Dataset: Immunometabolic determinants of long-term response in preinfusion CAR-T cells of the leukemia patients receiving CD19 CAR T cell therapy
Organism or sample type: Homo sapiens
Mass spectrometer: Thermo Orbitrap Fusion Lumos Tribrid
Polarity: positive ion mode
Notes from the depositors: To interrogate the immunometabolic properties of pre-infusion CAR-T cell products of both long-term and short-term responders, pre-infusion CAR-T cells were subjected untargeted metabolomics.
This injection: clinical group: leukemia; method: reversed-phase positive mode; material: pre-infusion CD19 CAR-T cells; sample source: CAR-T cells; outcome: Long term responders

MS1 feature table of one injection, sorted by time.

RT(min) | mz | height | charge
0.90 | 1156.111 | 1.5e6 | -
0.90 | 1224.099 | 1.5e6 | -
0.90 | 1262.736 | 1.5e6 | -
0.90 | 1161.436 | 1.4e6 | -
0.90 | 540.889 | 1.4e6 | -
0.90 | 1342.733 | 1.4e6 | -
0.90 | 1116.447 | 1.4e6 | -
0.90 | 980.138 | 1.4e6 | -
0.90 | 1292.085 | 1.3e6 | -
0.90 | 929.488 | 1.3e6 | 3
0.90 | 1071.122 | 1.3e6 | -
0.90 | 1365.399 | 1.2e6 | -
0.90 | 1289.244 | 1.2e6 | -
0.90 | 1048.791 | 1.1e6 | -
0.90 | 154.047 | 1.1e6 | -
0.90 | 1281.756 | 1.1e6 | -
0.90 | 924.802 | 1.1e6 | -
0.90 | 1269.424 | 1.1e6 | -
0.90 | 185.042 | 1.1e6 | -
0.90 | 1184.434 | 1.0e6 | -
0.90 | 975.148 | 9.9e5 | -
0.90 | 893.826 | 9.2e5 | -
0.90 | 1184.766 | 9.2e5 | -
0.90 | 281.191 | 8.0e5 | -
0.90 | 1417.232 | 7.9e5 | -
0.91 | 472.902 | 1.1e6 | -
0.91 | 609.371 | 1.0e6 | -
0.92 | 258.899 | 1.2e6 | -
0.92 | 802.801 | 9.8e5 | -
0.93 | 306.871 | 1.4e6 | -
0.93 | 221.151 | 1.4e6 | -
0.93 | 202.089 | 8.8e5 | -
0.94 | 541.121 | 1.2e6 | -
0.94 | 202.061 | 8.7e5 | -
0.94 | 348.990 | 8.0e5 | -
0.95 | 201.964 | 1.5e6 | -
0.95 | 482.969 | 1.4e6 | -
0.95 | 112.896 | 1.1e6 | -
0.96 | 424.785 | 1.5e6 | -
0.96 | 298.818 | 1.4e6 | -
0.96 | 596.665 | 1.4e6 | -
0.96 | 343.025 | 1.2e6 | -
0.96 | 124.937 | 9.8e5 | -
0.97 | 300.863 | 5.8e5 | -
0.98 | 147.077 | 8.2e5 | -
0.98 | 336.839 | 2.9e5 | -
0.99 | 462.806 | 1.1e6 | -
0.99 | 278.881 | 8.9e5 | -
0.99 | 524.806 | 7.2e5 | -
0.99 | 326.014 | 4.4e5 | -
0.99 | 244.896 | 3.9e5 | -
0.99 | 323.011 | 2.4e5 | -
1.00 | 311.983 | 9.2e5 | -
1.00 | 214.006 | 7.4e5 | -
1.00 | 333.965 | 5.9e5 | -
1.00 | 398.840 | 5.8e5 | -
1.00 | 240.925 | 5.0e5 | -
1.00 | 409.903 | 4.3e5 | -
1.00 | 518.799 | 4.1e5 | -
1.00 | 120.065 | 3.1e5 | -
1.00 | 216.063 | 2.3e5 | -
1.01 | 622.783 | 1.2e6 | -
1.01 | 882.917 | 1.0e6 | -
1.01 | 280.092 | 8.8e5 | -
1.01 | 581.000 | 7.3e5 | -
1.01 | 132.065 | 6.2e5 | -
1.01 | 600.802 | 6.1e5 | -
1.01 | 664.982 | 5.1e5 | -
1.01 | 221.042 | 4.9e5 | -
1.01 | 480.843 | 4.9e5 | -
1.01 | 290.001 | 4.7e5 | -
1.01 | 519.000 | 4.6e5 | -
1.01 | 784.940 | 4.6e5 | -
1.01 | 209.073 | 4.5e5 | -
1.01 | 444.986 | 4.2e5 | -
1.01 | 152.032 | 4.2e5 | -
1.01 | 113.060 | 4.1e5 | -
1.01 | 1002.875 | 3.4e5 | -
1.01 | 778.932 | 3.1e5 | -
1.01 | 400.051 | 2.3e5 | -
1.01 | 360.884 | 2.3e5 | -
1.01 | 602.981 | 2.3e5 | -
1.01 | 165.066 | 2.0e5 | -
1.01 | 477.015 | 2.0e5 | -
1.02 | 762.959 | 1.5e6 | 1
1.02 | 621.018 | 1.3e6 | 1
1.02 | 325.027 | 1.2e6 | -
1.02 | 539.015 | 8.0e5 | -
1.02 | 860.935 | 6.4e5 | -
1.02 | 658.974 | 4.9e5 | -
1.02 | 980.893 | 3.9e5 | -
1.02 | 102.055 | 3.4e5 | -
1.02 | 219.047 | 3.3e5 | -
1.02 | 838.953 | 3.0e5 | -
1.02 | 224.068 | 2.7e5 | -
1.02 | 255.101 | 2.7e5 | -
1.02 | 1121.067 | 2.3e5 | -
1.02 | 958.912 | 2.2e5 | -
1.02 | 283.019 | 2.0e5 | -
1.02 | 149.133 | 1.8e5 | -
1.03 | 903.133 | 1.4e6 | 1
1.03 | 197.066 | 9.7e5 | -
1.03 | 147.065 | 6.9e5 | -
1.03 | 881.151 | 6.4e5 | -
1.03 | 129.055 | 6.2e5 | -
1.03 | 341.108 | 6.0e5 | -
1.03 | 176.139 | 5.8e5 | -
1.03 | 517.033 | 5.8e5 | -
1.03 | 1023.092 | 5.2e5 | -
1.03 | 111.044 | 4.9e5 | -
1.03 | 619.199 | 3.7e5 | -
1.03 | 117.066 | 3.5e5 | -
1.03 | 196.961 | 3.3e5 | -
1.03 | 143.070 | 2.9e5 | -
1.03 | 171.101 | 2.7e5 | -
1.03 | 528.097 | 2.5e5 | -
1.03 | 500.138 | 2.3e5 | -
1.03 | 270.242 | 2.1e5 | -
1.03 | 478.177 | 2.1e5 | -
1.03 | 636.990 | 2.1e5 | -
1.03 | 641.182 | 1.9e5 | -
1.03 | 161.044 | 1.9e5 | -
1.03 | 181.086 | 1.8e5 | -
1.03 | 128.034 | 1.8e5 | -
1.03 | 131.034 | 1.7e5 | -
1.03 | 577.126 | 1.7e5 | -
1.03 | 209.117 | 1.7e5 | -
1.04 | 125.023 | 1.2e6 | -
1.04 | 124.039 | 8.1e5 | -
1.04 | 109.101 | 5.4e5 | -
1.04 | 171.138 | 4.2e5 | -
1.04 | 125.060 | 4.1e5 | -
1.04 | 141.091 | 4.0e5 | -
1.04 | 214.092 | 3.9e5 | -
1.04 | 167.107 | 3.9e5 | -
1.04 | 510.007 | 3.2e5 | -
1.04 | 157.086 | 3.1e5 | -
1.04 | 157.122 | 3.0e5 | -
1.04 | 718.995 | 3.0e5 | -
1.04 | 141.055 | 2.9e5 | -
1.04 | 137.071 | 2.8e5 | -
1.04 | 125.000 | 2.7e5 | -
1.04 | 117.055 | 2.6e5 | -
1.04 | 181.122 | 2.5e5 | -
1.04 | 202.089 | 2.5e5 | -
1.04 | 357.049 | 2.4e5 | -
1.04 | 305.085 | 2.4e5 | -
1.04 | 139.039 | 2.4e5 | -
1.04 | 193.122 | 2.4e5 | -
1.04 | 159.065 | 2.3e5 | -
1.04 | 1099.087 | 2.2e5 | -
1.04 | 160.060 | 2.0e5 | -
1.04 | 150.045 | 1.9e5 | -
1.04 | 104.071 | 1.8e5 | -
1.04 | 136.076 | 1.8e5 | -
1.05 | 324.059 | 1.5e6 | 1
1.05 | 346.041 | 1.1e6 | -
1.05 | 137.132 | 1.1e6 | -
1.05 | 113.034 | 9.5e5 | -
1.05 | 404.176 | 8.4e5 | -
1.05 | 115.050 | 5.4e5 | -
1.05 | 113.023 | 4.6e5 | -
1.05 | 139.112 | 4.4e5 | -
1.05 | 153.091 | 4.4e5 | -
1.05 | 112.050 | 4.0e5 | -
1.05 | 181.159 | 3.7e5 | -
1.05 | 166.053 | 3.5e5 | -
1.05 | 143.034 | 3.4e5 | -
1.05 | 469.050 | 3.4e5 | -
1.05 | 368.023 | 3.3e5 | -
1.05 | 155.070 | 3.0e5 | -
1.05 | 183.174 | 2.9e5 | -
1.05 | 129.091 | 2.8e5 | -
1.05 | 156.066 | 2.5e5 | -
1.05 | 114.066 | 2.4e5 | -
1.05 | 149.060 | 2.2e5 | -
1.05 | 114.091 | 2.0e5 | -
1.05 | 255.232 | 1.9e5 | -
1.06 | 149.045 | 1.1e6 | -
1.06 | 127.039 | 7.7e5 | -
1.06 | 114.055 | 6.5e5 | -
1.06 | 269.249 | 6.5e5 | -
1.06 | 131.081 | 5.0e5 | -
1.06 | 127.075 | 3.8e5 | -
1.06 | 185.190 | 3.1e5 | -
1.06 | 165.091 | 2.4e5 | -
1.06 | 175.071 | 2.2e5 | -
1.06 | 211.133 | 2.0e5 | -
1.06 | 140.070 | 1.9e5 | -
1.06 | 358.134 | 1.8e5 | -
1.06 | 491.031 | 1.7e5 | -
1.07 | 199.169 | 1.3e6 | -
1.07 | 167.048 | 1.2e6 | -
1.07 | 139.075 | 5.5e5 | -
1.07 | 185.154 | 3.6e5 | -
1.07 | 169.086 | 3.5e5 | -
1.07 | 151.112 | 2.3e5 | -
1.07 | 141.127 | 1.9e5 | -
1.08 | 363.090 | 1.1e6 | 1
1.08 | 489.115 | 1.1e6 | 1
1.08 | 167.055 | 8.1e5 | -
1.08 | 347.094 | 3.8e5 | -
1.08 | 155.107 | 3.4e5 | -
1.08 | 189.031 | 3.3e5 | -
1.08 | 125.096 | 3.2e5 | -
1.08 | 135.044 | 3.0e5 | -
1.08 | 142.050 | 2.9e5 | -
1.08 | 483.048 | 2.3e5 | -
1.09 | 129.066 | 7.5e5 | -
1.09 | 126.055 | 6.6e5 | -
1.09 | 125.036 | 6.3e5 | -
1.09 | 127.075 | 3.8e5 | -
1.09 | 123.117 | 3.8e5 | -
1.09 | 511.097 | 3.3e5 | -
1.10 | 138.054 | 3.2e5 | -
1.10 | 764.723 | 2.0e5 | -
1.10 | 257.090 | 1.9e5 | -
1.11 | 137.132 | 1.1e6 | -
1.11 | 284.889 | 6.1e5 | -
1.11 | 222.889 | 5.3e5 | -
1.11 | 342.847 | 5.0e5 | -
1.11 | 320.866 | 3.9e5 | -
1.11 | 742.742 | 3.8e5 | -
1.11 | 169.035 | 3.1e5 | -
1.11 | 310.114 | 2.4e5 | -
1.11 | 644.764 | 2.3e5 | -
1.11 | 282.844 | 2.1e5 | -
1.11 | 462.807 | 2.0e5 | -
1.11 | 201.087 | 1.9e5 | -
1.11 | 638.756 | 1.8e5 | -
1.12 | 188.103 | 1.2e6 | -
1.12 | 404.848 | 7.3e5 | -
1.12 | 171.076 | 5.2e5 | -
1.12 | 1054.341 | 4.8e5 | 1
1.12 | 371.124 | 3.3e5 | -
1.12 | 280.847 | 2.8e5 | -
1.12 | 173.042 | 1.9e5 | -
1.12 | 400.806 | 1.8e5 | -
1.12 | 862.700 | 1.8e5 | -
1.13 | 203.150 | 6.3e5 | -
1.13 | 403.198 | 3.6e5 | -
1.13 | 185.015 | 2.1e5 | -
1.13 | 147.022 | 2.0e5 | -
1.13 | 1032.358 | 1.9e5 | -
1.13 | 708.255 | 1.8e5 | -
1.14 | 405.009 | 4.7e5 | -
1.14 | 169.122 | 3.1e5 | -
1.14 | 379.085 | 2.6e5 | -
1.14 | 892.289 | 2.3e5 | -
1.14 | 213.148 | 2.1e5 | -
1.15 | 449.077 | 1.1e6 | -
1.15 | 589.044 | 6.8e5 | 1
1.15 | 611.026 | 5.6e5 | 1
1.15 | 471.059 | 4.8e5 | -
1.15 | 276.119 | 3.7e5 | -
1.15 | 332.095 | 3.7e5 | -
1.15 | 151.024 | 3.0e5 | -
1.15 | 395.080 | 2.5e5 | -
1.15 | 244.079 | 2.1e5 | -
1.15 | 633.008 | 2.1e5 | -
1.15 | 150.022 | 1.9e5 | -
1.15 | 154.942 | 1.8e5 | -
1.15 | 493.041 | 1.8e5 | -
1.16 | 131.052 | 4.6e5 | -
1.16 | 195.138 | 3.9e5 | -
1.16 | 308.091 | 2.6e5 | -
1.16 | 172.952 | 2.5e5 | -
1.16 | 215.912 | 2.1e5 | -
1.16 | 298.053 | 2.1e5 | -
1.17 | 193.930 | 2.4e5 | -
1.17 | 196.933 | 1.8e5 | -
1.18 | 335.095 | 7.6e5 | -
1.18 | 264.097 | 5.1e5 | -
1.18 | 178.071 | 4.1e5 | -
1.18 | 138.066 | 2.0e5 | -
1.19 | 141.959 | 1.2e6 | -
1.19 | 137.132 | 1.1e6 | 1
1.19 | 161.092 | 5.0e5 | -
1.20 | 393.083 | 1.4e6 | 1
1.20 | 487.982 | 6.4e5 | -
1.20 | 368.023 | 1.6e6 | 1
1.20 | 113.964 | 5.7e5 | -
1.20 | 605.023 | 4.5e5 | -
1.20 | 406.132 | 4.3e5 | -
1.20 | 466.000 | 3.2e5 | -
1.20 | 115.075 | 3.0e5 | -
1.20 | 543.024 | 1.9e5 | -
1.21 | 710.140 | 1.2e6 | 1
1.21 | 647.111 | 1.2e6 | 1
1.21 | 669.093 | 6.1e5 | -
1.21 | 178.284 | 5.7e5 | -
1.21 | 362.016 | 3.3e5 | -
1.21 | 691.075 | 2.5e5 | -
1.21 | 501.038 | 2.5e5 | -
1.21 | 109.065 | 2.1e5 | -
1.21 | 376.096 | 2.1e5 | -
1.22 | 343.124 | 1.6e6 | -
1.22 | 145.050 | 1.5e6 | -
1.22 | 827.180 | 1.1e6 | 1
1.22 | 261.037 | 1.0e6 | -
1.22 | 765.180 | 9.8e5 | 1
1.22 | 289.092 | 8.6e5 | -
1.22 | 342.140 | 8.3e5 | -
1.22 | 362.098 | 8.0e5 | -
1.22 | 479.048 | 6.0e5 | -
1.22 | 180.087 | 5.6e5 | -
1.22 | 388.181 | 5.5e5 | -
1.22 | 198.087 | 5.4e5 | -
1.22 | 431.072 | 5.4e5 | -
1.22 | 433.020 | 5.0e5 | -
1.22 | 109.028 | 4.8e5 | -
1.22 | 191.039 | 4.8e5 | -
1.22 | 367.082 | 4.2e5 | -
1.22 | 371.079 | 4.2e5 | -
1.22 | 163.060 | 4.0e5 | -
1.22 | 411.098 | 3.7e5 | -
1.22 | 396.035 | 3.7e5 | -
1.22 | 198.097 | 3.6e5 | -
1.22 | 397.042 | 3.5e5 | -
1.22 | 307.103 | 3.5e5 | -
1.22 | 163.148 | 3.5e5 | -
1.22 | 271.081 | 3.2e5 | -
1.22 | 211.552 | 2.9e5 | -
1.22 | 143.107 | 2.9e5 | -
1.22 | 433.093 | 2.6e5 | -
1.22 | 463.070 | 2.3e5 | -
1.22 | 308.064 | 2.2e5 | -
1.22 | 823.140 | 1.9e5 | -
1.22 | 448.118 | 1.8e5 | -
1.22 | 330.046 | 1.8e5 | -
1.22 | 163.075 | 1.7e5 | -
1.23 | 423.064 | 1.6e6 | 1
1.23 | 275.993 | 8.7e5 | -
1.23 | 200.044 | 7.6e5 | -
1.23 | 495.020 | 6.9e5 | -
1.23 | 427.076 | 6.7e5 | -
1.23 | 125.036 | 5.0e5 | -
1.23 | 387.040 | 4.7e5 | -
1.23 | 443.049 | 3.1e5 | -
1.23 | 559.095 | 2.7e5 | -
1.23 | 121.065 | 2.5e5 | -
1.23 | 144.102 | 2.2e5 | -
1.23 | 277.062 | 1.8e5 | -
1.24 | 138.055 | 5.1e5 | -
1.24 | 274.092 | 4.9e5 | -
1.24 | 204.087 | 4.5e5 | -
1.24 | 197.154 | 4.3e5 | -
1.24 | 314.085 | 3.8e5 | -
1.24 | 175.108 | 2.4e5 | -
1.24 | 947.139 | 2.3e5 | -
1.24 | 953.124 | 2.2e5 | -
1.24 | 532.187 | 2.1e5 | -
1.24 | 439.038 | 2.0e5 | -
1.25 | 139.982 | 5.4e5 | -
1.25 | 994.168 | 2.8e5 | -
1.25 | 724.983 | 1.8e5 | -
1.26 | 174.033 | 1.3e6 | -
1.26 | 426.991 | 9.5e5 | -
1.26 | 549.972 | 5.0e5 | -
1.26 | 577.967 | 3.6e5 | -
1.26 | 107.085 | 3.5e5 | -
1.26 | 178.286 | 3.2e5 | -
1.26 | 186.076 | 3.1e5 | -
1.26 | 203.114 | 3.0e5 | -
1.26 | 111.080 | 3.0e5 | -
1.26 | 473.120 | 3.0e5 | -
1.26 | 667.083 | 2.5e5 | -
1.26 | 661.000 | 2.2e5 | 1
1.26 | 200.173 | 2.0e5 | -
1.26 | 207.053 | 1.8e5 | -
1.26 | 646.041 | 1.7e5 | -
1.27 | 674.034 | 4.9e5 | -
1.27 | 159.969 | 4.8e5 | -
1.28 | 176.972 | 2.8e5 | -
1.28 | 143.997 | 2.5e5 | -
1.28 | 793.993 | 2.4e5 | -
1.29 | 142.948 | 9.4e5 | -
1.29 | 164.930 | 6.4e5 | -
1.29 | 148.019 | 1.7e5 | -
1.30 | 172.977 | 3.4e5 | -
1.30 | 153.998 | 2.4e5 | -
1.30 | 259.245 | 2.2e5 | -
1.31 | 582.061 | 1.1e6 | 1
1.31 | 262.907 | 5.3e5 | -
1.31 | 149.961 | 2.6e5 | -
1.32 | 382.866 | 3.6e5 | -
1.32 | 604.043 | 3.4e5 | -
1.33 | 130.050 | 7.4e5 | -
1.33 | 111.055 | 4.4e5 | -
1.33 | 130.982 | 3.5e5 | -
1.35 | 157.011 | 1.6e6 | 1
1.35 | 178.993 | 5.2e5 | -
1.36 | 135.945 | 6.6e5 | -
1.36 | 219.098 | 3.0e5 | -
1.36 | 201.016 | 2.3e5 | -
1.36 | 222.998 | 2.1e5 | -
1.37 | 141.066 | 9.7e5 | -
1.39 | 137.132 | 1.1e6 | -
1.39 | 135.080 | 2.5e5 | -
1.40 | 224.068 | 3.6e5 | -
